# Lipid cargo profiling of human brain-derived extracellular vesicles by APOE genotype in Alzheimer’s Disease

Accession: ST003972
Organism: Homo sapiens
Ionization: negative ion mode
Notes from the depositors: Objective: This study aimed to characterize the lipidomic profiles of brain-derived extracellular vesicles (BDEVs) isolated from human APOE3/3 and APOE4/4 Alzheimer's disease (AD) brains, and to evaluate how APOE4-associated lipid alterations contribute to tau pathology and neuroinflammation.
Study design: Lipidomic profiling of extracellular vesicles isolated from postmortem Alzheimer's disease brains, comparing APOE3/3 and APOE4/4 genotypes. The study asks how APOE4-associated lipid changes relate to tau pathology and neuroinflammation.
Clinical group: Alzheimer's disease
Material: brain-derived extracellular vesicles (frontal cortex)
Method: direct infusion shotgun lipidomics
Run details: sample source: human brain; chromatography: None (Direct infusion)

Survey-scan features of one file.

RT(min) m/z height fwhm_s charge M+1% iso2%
1.60 787.568 9.7e4 4 - - -
1.60 877.674 9.6e4 8 - - -
1.60 758.935 9.5e4 4 - - -
1.60 844.608 9.3e4 5 - - -
1.60 715.004 9.0e4 15 - - -
1.60 757.503 8.6e4 8 - - -
1.60 790.940 8.5e4 8 - - -
1.60 799.550 8.3e4 11 - - -
1.60 780.518 8.2e4 5 - - -
1.60 836.620 7.6e4 13 - - -
1.60 750.502 7.3e4 4 - - -
1.60 552.273 7.3e4 6 - - -
1.60 899.531 7.3e4 4 - - -
1.60 634.336 6.7e4 6 - - -
1.60 697.411 6.6e4 17 - - -
1.60 847.533 6.6e4 4 - - -
1.60 846.659 6.2e4 4 - - -
1.60 558.314 6.0e4 8 - - -
1.60 853.508 5.7e4 5 3 125 -
1.60 739.534 1.7e5 13 - - -
1.60 619.416 1.6e5 10 2 85 -
1.60 742.498 1.6e5 5 - - -
1.60 673.264 1.4e5 9 - - -
1.60 580.964 1.4e5 7 - - -
1.60 934.664 1.3e5 7 1 55 -
1.60 938.834 1.3e5 9 - - -
1.60 743.543 1.2e5 11 - - -
1.60 670.592 1.2e5 14 - - -
1.60 699.478 1.2e5 6 1 71 -
1.60 848.653 1.1e5 16 - - -
1.60 744.519 1.1e5 12 - - -
1.60 643.448 1.0e5 6 - - -
1.60 826.490 9.9e4 10 - - -
1.60 589.498 9.8e4 12 - - -
1.60 658.527 9.6e4 7 - - -
1.60 875.612 9.3e4 20 - - -
1.60 556.305 9.1e4 11 - - -
1.60 660.449 8.2e4 7 - - -
1.60 868.951 8.0e4 6 - - -
1.60 954.844 7.0e4 10 - - -
